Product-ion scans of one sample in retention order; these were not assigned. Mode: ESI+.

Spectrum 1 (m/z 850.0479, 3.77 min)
147.005 (144)  223.128 (140)  247.934 (128)  249.077 (144)  270.993 (205)  273.149 (132)  285.017 (144)  326.928 (132)  332.939 (185)  425.138 (152)  429.952 (140)  435.244 (197)  451.960 (180)  474.269 (185)  477.914 (177)  588.147 (136)  670.174 (193)  681.968 (132)  730.402 (136)  808.003 (999)  808.996 (136)  810.025 (169)

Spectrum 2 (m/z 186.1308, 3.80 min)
79.053 (166)  84.960 (100)  109.065 (107)  109.092 (107)  111.044 (90)  135.001 (93)  141.974 (135)  143.997 (252)  144.951 (114)  145.106 (460)  146.007 (107)  146.105 (121)  153.087 (90)  156.980 (107)  162.009 (467)  163.034 (121)  163.077 (114)  163.114 (999)  169.088 (197)  179.061 (114)  181.130 (131)  181.945 (124)

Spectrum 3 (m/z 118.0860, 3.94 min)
75.053 (48)  118.084 (999)

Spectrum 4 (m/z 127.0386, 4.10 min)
81.041 (147)  83.050 (121)  84.079 (125)  84.961 (955)  109.027 (114)  109.098 (154)  110.060 (103)  127.041 (999)

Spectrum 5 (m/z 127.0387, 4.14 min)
83.975 (106)  84.960 (999)  102.972 (182)  109.024 (116)  115.971 (157)  127.041 (980)

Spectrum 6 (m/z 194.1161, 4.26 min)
82.063 (40)  89.058 (35)  91.055 (49)  110.063 (28)  120.041 (31)  126.040 (36)  133.090 (53)  133.967 (56)  135.001 (43)  135.047 (84)  140.025 (39)  141.022 (43)  152.079 (37)  152.108 (55)  152.947 (29)  158.993 (37)  170.972 (29)  173.011 (40)  182.014 (60)  187.021 (79)  189.037 (39)  194.118 (999)

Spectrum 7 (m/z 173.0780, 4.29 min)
113.987 (74)  115.049 (82)  122.020 (56)  125.988 (82)  130.965 (103)  132.002 (396)  137.095 (100)  148.980 (82)  149.947 (92)  150.015 (213)  155.015 (98)  155.103 (190)  173.078 (999)

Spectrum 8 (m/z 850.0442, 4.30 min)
132.981 (270)  137.046 (133)  146.981 (137)  217.084 (148)  228.902 (118)  232.922 (222)  248.085 (144)  285.202 (141)  295.095 (141)  314.205 (166)  336.999 (152)  372.816 (133)  381.920 (118)  433.117 (122)  466.200 (163)  479.940 (118)  546.158 (133)  588.833 (133)  667.848 (130)  808.007 (999)  809.003 (555)  827.634 (126)

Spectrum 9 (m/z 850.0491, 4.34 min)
112.085 (100)  169.136 (78)  172.988 (80)  210.916 (80)  213.154 (71)  223.038 (71)  238.954 (82)  245.937 (82)  259.093 (86)  311.078 (71)  379.030 (72)  477.138 (74)  539.005 (78)  559.920 (80)  564.017 (84)  648.923 (72)  675.982 (90)  746.215 (74)  807.999 (999)  809.006 (200)  830.042 (78)  850.040 (290)

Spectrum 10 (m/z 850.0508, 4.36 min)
128.956 (99)  135.000 (109)  174.947 (109)  189.056 (122)  191.038 (116)  215.975 (99)  248.962 (106)  273.044 (106)  298.929 (103)  304.917 (139)  339.009 (132)  360.914 (103)  543.963 (165)  641.884 (185)  675.993 (119)  725.868 (109)  752.974 (103)  774.838 (106)  807.998 (999)  809.012 (129)  843.694 (122)  850.051 (149)

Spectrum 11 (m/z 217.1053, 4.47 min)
90.975 (99)  97.991 (94)  99.044 (77)  132.004 (108)  150.009 (150)  151.981 (116)  155.109 (122)  158.977 (85)  168.972 (91)  171.985 (114)  172.108 (57)  186.003 (79)  186.089 (119)  190.001 (131)  199.083 (105)  217.106 (999)

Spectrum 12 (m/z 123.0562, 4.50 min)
78.032 (95)  88.022 (251)  100.953 (90)  101.031 (87)  105.063 (74)  110.036 (90)  123.056 (999)

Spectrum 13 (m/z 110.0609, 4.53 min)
74.971 (67)  77.998 (168)  82.996 (153)  87.003 (367)  96.008 (378)  97.008 (180)  98.016 (161)  99.009 (150)  106.012 (116)  110.063 (999)

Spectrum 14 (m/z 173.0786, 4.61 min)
90.978 (82)  100.075 (59)  113.982 (65)  126.100 (80)  130.016 (77)  132.005 (304)  132.887 (49)  137.055 (47)  140.026 (101)  140.073 (70)  150.012 (159)  153.043 (84)  158.061 (101)  173.079 (999)

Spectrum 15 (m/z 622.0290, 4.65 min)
207.953 (21)  212.916 (22)  227.925 (26)  246.925 (29)  248.915 (19)  249.939 (17)  252.930 (18)  267.946 (22)  269.935 (17)  274.934 (18)  331.954 (36)  393.967 (26)  412.976 (19)  415.979 (22)  455.989 (21)  475.994 (33)  477.994 (24)  506.066 (19)  540.007 (112)  541.021 (17)  558.018 (21)  622.027 (999)

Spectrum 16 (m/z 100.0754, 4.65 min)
83.046 (44)  87.003 (57)  100.076 (999)

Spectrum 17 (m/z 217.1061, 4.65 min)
85.063 (115)  104.012 (75)  121.067 (78)  123.115 (115)  133.068 (145)  137.099 (75)  140.000 (97)  142.017 (54)  155.980 (94)  157.975 (106)  163.147 (94)  165.996 (106)  194.947 (112)  202.121 (97)  203.989 (124)  217.106 (999)

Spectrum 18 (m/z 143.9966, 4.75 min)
81.943 (94)  84.079 (137)  84.959 (437)  85.964 (90)  86.059 (369)  88.041 (141)  97.102 (86)  98.097 (64)  101.030 (146)  102.970 (120)  104.009 (506)  113.026 (99)  121.969 (159)  122.020 (999)  124.988 (120)  125.056 (99)  125.097 (137)  128.073 (124)  131.042 (189)

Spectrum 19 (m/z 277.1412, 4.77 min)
95.086 (115)  101.063 (104)  107.070 (85)  147.002 (75)  163.106 (83)  181.051 (107)  207.061 (85)  211.983 (59)  217.075 (77)  229.991 (101)  230.952 (91)  236.962 (77)  237.106 (69)  261.130 (83)  273.027 (45)  275.238 (83)  277.143 (999)

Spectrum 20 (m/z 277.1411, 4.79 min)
106.024 (84)  113.022 (114)  119.085 (87)  122.975 (84)  129.008 (114)  135.086 (91)  140.976 (128)  145.097 (94)  149.133 (98)  159.998 (131)  167.103 (81)  193.080 (121)  196.006 (118)  196.977 (44)  235.075 (61)  251.073 (77)  255.120 (87)  265.148 (151)  277.137 (999)

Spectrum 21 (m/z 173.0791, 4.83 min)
88.013 (260)  97.066 (73)  102.973 (87)  104.008 (94)  112.085 (97)  115.149 (58)  115.944 (58)  122.017 (73)  131.928 (66)  132.003 (467)  136.993 (100)  150.015 (262)  151.013 (84)  157.081 (42)  173.081 (999)

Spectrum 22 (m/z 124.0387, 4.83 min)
109.944 (74)  111.039 (164)  124.040 (999)

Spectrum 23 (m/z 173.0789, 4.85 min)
81.115 (36)  97.953 (103)  113.058 (94)  114.093 (121)  122.008 (59)  126.087 (55)  131.933 (64)  132.005 (349)  135.051 (50)  139.002 (80)  139.074 (50)  150.016 (568)  155.105 (82)  155.142 (43)  163.062 (94)  173.078 (999)

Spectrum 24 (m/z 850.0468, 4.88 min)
112.036 (102)  243.026 (105)  250.960 (105)  266.924 (109)  268.957 (158)  303.180 (127)  339.016 (109)  339.938 (192)  353.022 (152)  392.028 (105)  429.155 (208)  445.042 (124)  602.885 (140)  624.919 (109)  654.210 (105)  675.970 (183)  743.423 (133)  748.014 (121)  750.942 (143)  766.763 (105)  807.913 (109)  807.997 (999)

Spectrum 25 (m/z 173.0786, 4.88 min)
88.016 (122)  95.048 (143)  132.001 (79)  150.014 (265)  155.105 (93)  173.080 (999)

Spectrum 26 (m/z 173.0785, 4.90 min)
80.993 (143)  84.958 (188)  88.013 (127)  97.062 (135)  109.098 (111)  131.999 (217)  133.005 (106)  140.165 (135)  150.013 (999)  154.970 (160)  155.039 (115)  155.104 (164)  157.086 (135)  162.999 (147)  171.028 (98)

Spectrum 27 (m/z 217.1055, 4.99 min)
80.946 (642)  90.979 (832)  123.116 (999)  139.071 (904)  155.103 (262)  158.012 (904)  158.079 (785)  175.060 (904)  185.101 (666)  188.103 (619)  194.046 (785)  198.154 (428)  199.064 (666)  199.158 (809)  199.998 (619)  201.111 (809)  207.967 (666)

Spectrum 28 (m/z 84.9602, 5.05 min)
82.981 (617)  84.958 (999)

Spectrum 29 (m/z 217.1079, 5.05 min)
80.945 (450)  82.946 (509)  86.094 (548)  90.976 (509)  120.081 (666)  127.001 (881)  133.925 (333)  175.034 (490)  181.118 (999)  183.177 (646)  186.110 (372)

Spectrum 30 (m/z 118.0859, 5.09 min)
87.046 (118)  118.086 (999)

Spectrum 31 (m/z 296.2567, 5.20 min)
97.065 (91)  111.077 (133)  123.039 (124)  127.110 (97)  154.132 (109)  155.142 (76)  161.016 (248)  169.048 (154)  177.091 (88)  181.083 (157)  212.062 (100)  219.094 (97)  231.020 (76)  237.073 (100)  237.115 (148)  244.165 (88)  247.085 (76)  257.251 (97)  267.004 (100)  269.144 (82)  277.187 (127)  296.258 (999)

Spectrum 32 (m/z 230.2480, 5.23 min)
108.046 (30)  144.044 (37)  158.072 (59)  160.026 (57)  167.031 (62)  168.952 (46)  173.066 (47)  189.016 (43)  206.929 (16)  211.135 (39)  212.241 (102)  214.153 (64)  214.180 (62)  217.076 (35)  230.249 (999)

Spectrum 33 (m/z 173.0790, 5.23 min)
97.997 (121)  113.985 (71)  125.986 (74)  126.091 (63)  132.003 (730)  149.940 (173)  149.974 (80)  150.012 (365)  173.079 (999)

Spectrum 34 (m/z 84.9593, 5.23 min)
84.044 (999)  84.956 (53)  85.082 (210)

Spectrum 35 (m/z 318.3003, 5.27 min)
87.062 (106)  90.977 (90)  104.993 (83)  119.010 (96)  134.974 (80)  145.017 (99)  155.977 (96)  188.061 (106)  225.069 (80)  231.080 (70)  231.961 (96)  240.115 (102)  247.102 (141)  256.268 (163)  261.046 (112)  273.066 (70)  287.036 (80)  300.687 (77)  301.025 (80)  307.968 (86)  316.219 (154)  318.303 (999)

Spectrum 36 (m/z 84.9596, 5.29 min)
83.977 (330)  84.044 (999)  84.080 (254)  84.961 (622)  85.076 (302)

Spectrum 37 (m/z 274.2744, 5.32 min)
97.073 (78)  98.989 (97)  100.078 (100)  102.128 (64)  106.084 (145)  113.057 (81)  132.989 (69)  164.917 (69)  184.034 (78)  191.066 (69)  196.980 (66)  204.073 (71)  222.989 (78)  237.189 (78)  248.983 (64)  253.064 (64)  254.247 (97)  255.249 (81)  256.261 (64)  257.189 (62)  272.255 (114)  274.278 (999)

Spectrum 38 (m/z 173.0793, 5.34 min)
84.959 (145)  86.957 (109)  109.100 (120)  122.018 (116)  131.003 (127)  132.003 (236)  139.071 (174)  142.091 (91)  150.012 (465)  153.019 (120)  157.085 (84)  165.012 (98)  173.078 (999)

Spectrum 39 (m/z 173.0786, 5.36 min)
84.957 (77)  88.013 (107)  96.943 (140)  97.073 (113)  111.083 (103)  119.017 (90)  127.069 (140)  132.004 (460)  139.072 (77)  149.057 (117)  150.013 (263)  154.086 (97)  173.079 (999)

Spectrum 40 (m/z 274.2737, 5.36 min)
96.033 (76)  97.991 (67)  99.045 (69)  113.875 (48)  169.990 (45)  173.133 (54)  179.142 (71)  181.033 (56)  201.976 (58)  230.956 (125)  233.934 (50)  247.026 (54)  250.056 (52)  250.929 (71)  254.247 (86)  255.252 (143)  256.204 (71)  256.266 (47)  264.926 (100)  272.230 (65)  272.260 (61)  274.277 (999)

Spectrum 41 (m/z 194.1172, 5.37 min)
91.052 (71)  109.100 (71)  119.092 (71)  123.961 (86)  133.971 (92)  135.045 (264)  135.091 (48)  138.099 (58)  151.119 (145)  168.111 (99)  175.073 (61)  184.077 (140)  194.120 (999)

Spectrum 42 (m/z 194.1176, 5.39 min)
89.059 (111)  89.072 (70)  120.997 (57)  125.040 (54)  135.044 (252)  136.048 (52)  136.121 (55)  137.080 (92)  141.972 (43)  142.960 (43)  151.088 (67)  166.013 (80)  166.040 (50)  167.072 (57)  169.992 (43)  170.943 (30)  170.971 (55)  184.075 (81)  194.117 (999)

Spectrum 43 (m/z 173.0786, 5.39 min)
104.010 (122)  112.116 (130)  113.989 (217)  131.975 (111)  132.002 (610)  132.041 (46)  150.013 (522)  153.060 (133)  173.081 (999)

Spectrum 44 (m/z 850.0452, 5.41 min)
128.954 (103)  132.988 (163)  135.002 (168)  164.988 (103)  203.065 (115)  258.958 (115)  268.003 (121)  299.922 (168)  315.127 (112)  361.935 (115)  388.929 (109)  428.987 (100)  434.912 (100)  568.801 (133)  675.999 (148)  691.468 (121)  741.006 (100)  807.526 (106)  807.995 (999)  809.027 (157)  812.390 (142)  815.435 (103)

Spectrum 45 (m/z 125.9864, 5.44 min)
84.960 (999)  100.991 (78)  109.029 (127)  109.047 (74)  110.976 (96)  115.943 (65)

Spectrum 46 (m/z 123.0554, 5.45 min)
88.023 (286)  108.963 (117)  113.964 (86)  123.054 (999)

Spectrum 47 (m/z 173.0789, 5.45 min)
83.048 (72)  109.092 (42)  113.986 (70)  116.069 (56)  122.018 (62)  125.009 (82)  126.998 (68)  128.042 (60)  129.959 (30)  132.003 (246)  132.889 (48)  149.939 (38)  150.013 (214)  153.031 (76)  155.155 (70)  173.078 (999)

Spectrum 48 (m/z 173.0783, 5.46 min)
84.961 (114)  104.009 (189)  104.965 (51)  106.964 (53)  113.987 (85)  118.087 (58)  126.093 (59)  128.105 (37)  130.046 (56)  132.003 (175)  137.091 (34)  150.013 (404)  156.135 (40)  162.047 (34)  173.081 (999)

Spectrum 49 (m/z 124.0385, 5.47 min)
79.017 (232)  84.959 (134)  95.083 (129)  116.971 (213)  119.019 (326)  122.058 (129)  124.039 (999)

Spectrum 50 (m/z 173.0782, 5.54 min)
75.043 (122)  104.007 (181)  107.069 (108)  113.079 (137)  115.075 (122)  116.936 (84)  117.019 (67)  121.027 (114)  125.985 (70)  128.113 (143)  130.084 (128)  130.956 (105)  132.003 (507)  144.137 (105)  150.012 (848)  151.018 (114)  151.944 (108)  152.038 (99)  161.063 (76)  163.074 (131)  164.024 (82)  173.079 (999)

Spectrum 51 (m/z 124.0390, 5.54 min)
99.030 (89)  100.931 (52)  109.025 (99)  110.034 (86)  122.033 (115)  124.038 (999)

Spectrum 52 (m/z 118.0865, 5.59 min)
98.963 (55)  118.085 (999)

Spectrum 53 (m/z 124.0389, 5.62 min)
81.069 (120)  106.031 (141)  107.015 (56)  109.026 (107)  115.004 (150)  115.965 (189)  124.040 (999)

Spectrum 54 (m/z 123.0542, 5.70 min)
79.017 (77)  88.022 (222)  91.017 (62)  95.084 (74)  97.026 (82)  110.037 (51)  113.964 (194)  115.950 (18)  118.033 (86)  118.999 (45)  120.951 (45)  123.055 (999)

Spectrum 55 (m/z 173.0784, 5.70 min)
118.968 (54)  131.926 (84)  131.994 (146)  134.008 (86)  147.012 (62)  149.026 (95)  150.014 (248)  151.010 (73)  154.114 (30)  155.103 (140)  173.079 (999)

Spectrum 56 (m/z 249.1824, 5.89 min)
113.987 (136)  114.065 (112)  117.089 (140)  135.042 (165)  144.981 (120)  153.999 (140)  155.105 (124)  159.118 (205)  160.021 (225)  166.944 (120)  167.994 (128)  185.996 (144)  189.982 (173)  191.125 (112)  201.004 (156)  205.035 (136)  208.981 (152)  209.042 (180)  232.129 (112)  232.144 (140)  246.036 (140)  249.185 (999)

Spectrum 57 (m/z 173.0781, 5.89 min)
121.043 (91)  132.005 (336)  132.047 (113)  133.021 (116)  150.010 (267)  154.122 (96)  159.060 (63)  160.073 (116)  173.080 (999)

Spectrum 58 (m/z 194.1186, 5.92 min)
81.072 (107)  95.048 (98)  114.992 (119)  125.036 (119)  128.954 (113)  133.065 (95)  135.044 (240)  136.062 (98)  151.980 (86)  171.984 (169)  179.092 (116)  194.115 (999)

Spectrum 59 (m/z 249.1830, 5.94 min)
81.069 (45)  106.888 (60)  107.049 (45)  117.933 (51)  117.997 (89)  118.969 (38)  123.117 (41)  131.074 (89)  143.997 (45)  144.059 (60)  166.853 (82)  179.105 (73)  186.008 (79)  190.853 (67)  191.031 (53)  193.113 (41)  193.199 (57)  202.957 (48)  204.141 (83)  218.114 (65)  228.221 (56)  249.183 (999)

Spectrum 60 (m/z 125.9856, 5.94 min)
83.974 (98)  84.066 (129)  84.959 (999)  102.969 (115)  102.987 (105)  105.042 (146)  109.030 (159)

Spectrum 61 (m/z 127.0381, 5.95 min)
84.962 (211)  85.965 (55)  102.969 (101)  109.032 (49)  109.067 (47)  109.100 (39)  113.989 (56)  116.971 (62)  127.039 (999)

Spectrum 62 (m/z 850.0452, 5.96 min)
155.978 (73)  165.943 (69)  183.956 (76)  217.081 (73)  226.995 (97)  254.973 (95)  297.024 (73)  309.978 (110)  319.930 (123)  377.263 (76)  379.168 (76)  428.787 (78)  523.927 (93)  530.997 (73)  538.985 (82)  675.981 (155)  740.671 (76)  808.000 (999)  808.990 (117)  809.971 (101)  837.601 (106)  839.058 (106)

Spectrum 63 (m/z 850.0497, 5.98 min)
106.965 (150)  180.888 (171)  227.955 (159)  247.943 (176)  253.080 (201)  261.141 (171)  276.911 (180)  283.005 (176)  356.890 (150)  365.917 (188)  385.093 (205)  494.738 (205)  515.039 (159)  524.907 (201)  543.960 (226)  563.974 (272)  589.782 (263)  599.062 (180)  792.987 (176)  807.997 (999)  809.000 (334)  850.061 (222)

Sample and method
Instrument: maXis 4G
Method: maXis 4G LC-MS
Run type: blank
Data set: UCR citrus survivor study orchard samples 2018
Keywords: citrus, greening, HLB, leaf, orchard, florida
